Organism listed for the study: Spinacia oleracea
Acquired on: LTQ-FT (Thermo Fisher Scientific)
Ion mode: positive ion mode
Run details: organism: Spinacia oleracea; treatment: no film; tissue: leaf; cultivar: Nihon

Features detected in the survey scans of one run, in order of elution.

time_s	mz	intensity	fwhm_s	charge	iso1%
1593	519.078	1.2e4	9	-	-
1593	460.704	1.1e4	11	-	-
1593	551.353	1.0e4	48	1	33
1593	453.180	1.0e4	7	-	-
1593	541.616	8.2e3	24	-	-
1595	691.015	2.1e4	11	-	-
1595	614.235	1.9e4	19	-	-
1595	1221.594	1.9e4	7	-	-
1595	789.726	1.6e4	7	-	-
1595	1295.594	1.5e4	7	-	-
1597	502.562	1.2e4	17	-	-
1597	309.998	1.2e4	24	-	-
1599	1120.733	1.3e4	57	-	-
1601	1139.657	1.4e4	45	-	-
1601	921.350	1.2e4	17	-	-
1603	763.284	2.4e4	7	1	40
1603	469.354	1.7e4	54	1	33
1603	394.886	1.0e4	50	-	-
1603	779.279	8.9e3	9	1	56
1603	382.030	8.6e3	53	-	-
1603	304.640	8.2e3	55	-	-
1604	1123.682	2.6e4	47	1	66
1604	308.001	1.1e4	15	-	-
1606	667.152	1.4e4	9	-	-
1606	789.712	1.3e4	7	-	-
1606	502.550	1.0e4	9	-	-
1606	394.864	9.4e3	7	-	-
1606	1298.605	8.5e3	9	-	-
1610	809.395	9.1e3	9	-	-
1612	572.265	1.9e4	8	-	-
1614	614.256	2.3e4	21	-	-
1614	691.037	2.3e4	18	-	-
1614	425.257	1.5e4	21	-	-
1614	502.575	1.5e4	29	-	-
1614	460.696	1.5e4	33	-	-
1614	394.881	1.4e4	23	-	-
1614	962.808	1.2e4	13	-	-
1614	266.233	9.1e3	29	-	-
1614	368.558	9.1e3	9	-	-
1614	378.030	8.5e3	42	-	-
1616	680.374	3.3e4	20	-	-
1616	632.788	2.6e4	11	2	58
1616	614.247	2.5e4	32	-	-
1616	691.026	2.5e4	28	-	-
1616	957.473	2.4e4	9	1	45
1616	1274.598	2.1e4	9	2	112
1616	789.743	2.0e4	33	-	-
1616	1382.014	1.8e4	17	-	-
1616	1105.625	1.7e4	19	-	-
1616	921.366	1.6e4	19	-	-
1616	962.474	1.4e4	11	-	-
1616	308.001	1.2e4	13	-	-
1616	680.768	1.2e4	13	2	70
1616	394.877	1.1e4	30	-	-
1616	649.396	9.0e3	20	-	-
1616	421.877	8.4e3	9	-	-
1619	502.568	1.3e4	22	-	-
1619	460.689	1.2e4	22	-	-
1619	425.252	1.2e4	22	-	-
1619	1324.625	1.2e4	9	-	-
1621	609.146	2.7e4	9	-	-
1621	266.233	9.9e3	15	-	-
1621	425.261	8.3e3	54	-	-
1623	368.554	9.5e3	31	-	-
1625	1151.546	2.8e4	13	1	70
1625	1005.492	1.0e4	13	-	-
1625	523.109	9.2e3	29	-	-
1627	1133.483	1.8e4	9	1	55
1627	661.360	1.6e4	18	1	43
1627	394.893	1.5e4	12	-	-
1627	921.388	1.3e4	15	-	-
1627	823.341	1.1e4	12	-	-
1630	309.998	1.1e4	51	-	-
1633	308.001	8.7e3	21	-	-
1635	616.291	2.4e4	12	1	42
1635	614.246	1.6e4	12	-	-
1635	394.874	1.1e4	11	-	-
1635	1103.107	1.1e4	8	2	81
1635	921.353	8.7e3	13	-	-
1635	1102.857	8.4e3	13	-	-
1635	368.550	8.0e3	11	-	-
1637	1384.642	2.7e4	8	1	46
1637	1089.515	2.0e4	8	1	63
1641	551.854	1.0e4	29	-	-
1643	1123.682	2.3e4	27	-	-
1645	933.070	1.5e4	19	-	-
1645	551.141	9.9e3	11	-	-
1645	266.233	8.0e3	46	-	-
1647	507.114	3.0e4	8	1	23
1647	932.780	2.9e4	11	-	-
1647	1252.599	2.4e4	8	-	-
1647	1103.530	2.2e4	9	1	56
1647	1087.578	2.2e4	14	2	103
1647	825.429	1.7e4	9	1	45
1647	957.472	1.5e4	8	-	-
1647	1253.577	1.2e4	8	-	-
1647	680.374	9.8e3	9	-	-
1647	932.066	9.5e3	11	-	-
1649	932.926	2.8e4	14	-	-
1649	932.211	1.8e4	13	1	79
